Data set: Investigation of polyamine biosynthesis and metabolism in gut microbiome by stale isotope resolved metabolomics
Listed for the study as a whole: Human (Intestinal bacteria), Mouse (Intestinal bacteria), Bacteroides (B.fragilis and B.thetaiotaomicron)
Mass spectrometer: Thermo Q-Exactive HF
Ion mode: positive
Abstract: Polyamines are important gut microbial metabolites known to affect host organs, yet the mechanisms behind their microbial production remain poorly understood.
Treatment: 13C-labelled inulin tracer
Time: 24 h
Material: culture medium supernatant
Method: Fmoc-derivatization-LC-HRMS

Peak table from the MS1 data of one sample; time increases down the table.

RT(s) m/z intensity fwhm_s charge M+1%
1312 75.0267 6.2e5 25 - -
1312 145.1221 4.8e5 21 - -
1312 131.9741 4.5e5 3 - -
1313 140.9510 1.5e6 12 - -
1313 99.5125 1.4e6 7 - -
1314 283.0468 7.4e5 2 - -
1314 150.0264 1.0e6 30 - -
1315 139.1115 1.8e6 20 - -
1315 391.2835 8.6e5 2 - -
1315 154.1305 4.5e5 21 - -
1315 101.0963 2.5e6 9 1 8
1315 97.1015 1.4e6 23 - -
1315 298.0809 1.3e6 2 - -
1315 93.0702 1.3e6 10 - -
1315 95.0858 1.1e6 9 - -
1315 81.0452 1.0e6 3 - -
1315 159.0649 7.9e5 30 - -
1315 114.0914 2.9e6 30 - -
1315 115.1118 1.9e6 8 - -
1315 80.0500 9.1e5 12 - -
1315 271.2626 7.7e5 30 - -
1315 75.0447 4.5e5 2 - -
1316 121.1011 3.0e6 19 - -
1316 299.0784 9.5e5 2 1 17
1316 133.1010 6.4e5 21 - -
1317 136.0213 1.9e6 7 - -
1317 108.0526 1.8e6 33 1 4
1317 205.0856 1.5e6 8 - -
1317 87.0809 1.4e6 5 1 6
1317 105.0530 1.1e6 23 - -
1317 176.9716 9.2e5 7 - -
1317 123.0440 8.4e5 30 - -
1317 149.9772 6.8e5 23 - -
1317 125.0960 5.8e5 21 - -
1317 111.0805 5.3e5 21 - -
1317 130.9663 2.1e6 9 - -
1317 117.9595 1.4e6 2 - -
1317 116.9719 8.0e5 4 - -
1317 120.0236 6.8e5 2 - -
1317 139.9876 6.0e5 2 - -
1317 118.0863 5.4e5 2 - -
1317 199.1802 5.1e5 21 - -
1317 98.9616 5.0e5 7 - -
1317 118.9674 4.4e5 2 - -
1318 282.0495 1.3e6 2 - -
1318 355.0690 8.8e5 21 - -
1320 81.0453 1.4e6 3 - -
1320 88.0761 8.2e5 3 - -
1320 101.0712 8.2e5 3 - -
1320 87.0921 7.4e5 3 - -
1320 85.0765 6.6e5 2 - -
1320 83.0609 5.1e5 2 - -
1320 103.0868 4.5e5 3 - -
1320 136.0214 1.9e6 9 - -
1320 117.0910 5.5e5 21 - -
1320 106.9922 1.3e6 2 - -
1320 146.9611 7.4e5 4 - -
1320 280.1620 5.2e5 4 - -
1320 126.9554 5.1e5 11 - -
1320 148.9769 5.1e5 3 - -
1320 106.0501 4.5e5 11 - -
1321 92.0624 1.3e6 4 1 9
1321 90.0554 1.2e6 3 - -
1321 123.1168 9.4e5 15 1 12
1321 106.0779 6.0e5 9 - -
1321 113.0962 8.7e5 16 - -
1321 91.0546 8.4e5 10 - -
1321 181.0644 8.1e5 25 - -
1321 224.0626 1.6e6 30 - -
1321 87.0809 1.5e6 5 - -
1321 127.1117 1.0e6 21 - -
1321 183.0802 4.9e5 30 1 15
1324 113.9638 2.9e6 2 - -
1324 279.1587 2.8e6 4 - -
1324 140.9510 1.5e6 6 - -
1324 130.9663 1.4e6 9 - -
1324 130.0078 1.4e6 9 - -
1324 159.9690 1.0e6 2 - -
1324 137.0595 7.4e5 30 - -
1324 146.9612 6.7e5 4 - -
1324 117.9596 6.3e5 4 - -
1324 176.0132 4.7e5 9 - -
1324 300.0602 1.2e6 9 - -
1324 109.1013 1.1e6 9 - -
1324 299.0785 1.0e6 9 - -
1324 373.0968 7.3e5 4 - -
1324 121.1012 2.8e6 11 - -
1324 137.1323 1.8e6 15 1 13
1324 298.0809 1.5e6 8 - -
1324 93.0703 1.4e6 1 - -
1324 214.0892 1.3e6 30 - -
1324 301.0579 9.9e5 9 - -
1324 75.0447 4.7e5 12 - -
1324 136.1200 4.6e5 9 - -
1325 98.5123 1.2e6 6 - -
1325 101.0712 9.0e5 2 - -
1325 87.0921 8.3e5 1 - -
1325 85.0765 8.0e5 2 - -
1325 83.0609 7.0e5 1 - -
1325 102.0916 5.6e5 33 - -
1325 92.0624 1.1e6 2 - -
1325 121.0648 7.9e5 30 - -
1325 149.1322 5.3e5 30 - -
1325 391.2835 9.1e5 4 - -
1325 143.1065 5.4e5 9 - -
1327 76.0399 5.0e5 8 - -
1327 108.5177 4.4e5 6 - -
1328 282.0496 1.2e6 3 - -
1328 95.0858 1.1e6 8 - -
1329 103.0756 6.7e5 30 1 8
1329 115.0754 5.0e5 9 - -
1329 92.0624 1.3e6 2 - -
1329 83.0860 1.6e6 5 1 8
1329 97.1014 1.3e6 5 - -
1329 149.9772 5.8e5 6 - -
1330 107.0855 1.8e6 4 - -
1330 136.0214 1.8e6 4 - -
1330 139.1115 1.6e6 2 - -
1330 93.0702 1.4e6 7 - -
1330 127.1117 9.9e5 2 1 11
1330 87.0445 8.8e5 27 - -
1330 100.0841 7.7e5 11 - -
1330 148.9768 5.5e5 8 - -
1330 81.0452 1.5e6 4 - -
1330 115.9641 1.4e6 2 - -
1330 85.0401 6.8e5 4 - -
1333 371.1005 2.8e6 3 1 26
1333 279.1587 2.1e6 3 - -
1333 115.9641 1.9e6 3 - -
1333 99.5124 1.7e6 3 - -
1333 130.0078 1.3e6 3 - -
1333 143.9586 1.2e6 3 - -
1333 129.1272 1.2e6 3 - -
1333 224.0624 1.2e6 3 1 8
1333 140.9509 1.2e6 3 - -
1333 205.0857 1.1e6 3 - -
1333 214.0891 1.0e6 3 - -
1333 298.0812 9.9e5 3 - -
1333 143.1428 9.1e5 3 1 9
1333 225.0599 8.8e5 3 - -
1333 225.0426 8.3e5 3 - -
1333 116.9720 8.2e5 3 - -
1333 117.9595 8.1e5 3 - -
1333 299.0785 7.5e5 3 - -
1333 100.5102 7.4e5 3 - -
1333 114.9563 7.2e5 3 - -
1333 391.2835 6.9e5 3 - -
1333 271.2626 5.3e5 3 1 19
1333 145.9539 4.9e5 3 - -
1333 139.9876 4.7e5 3 - -
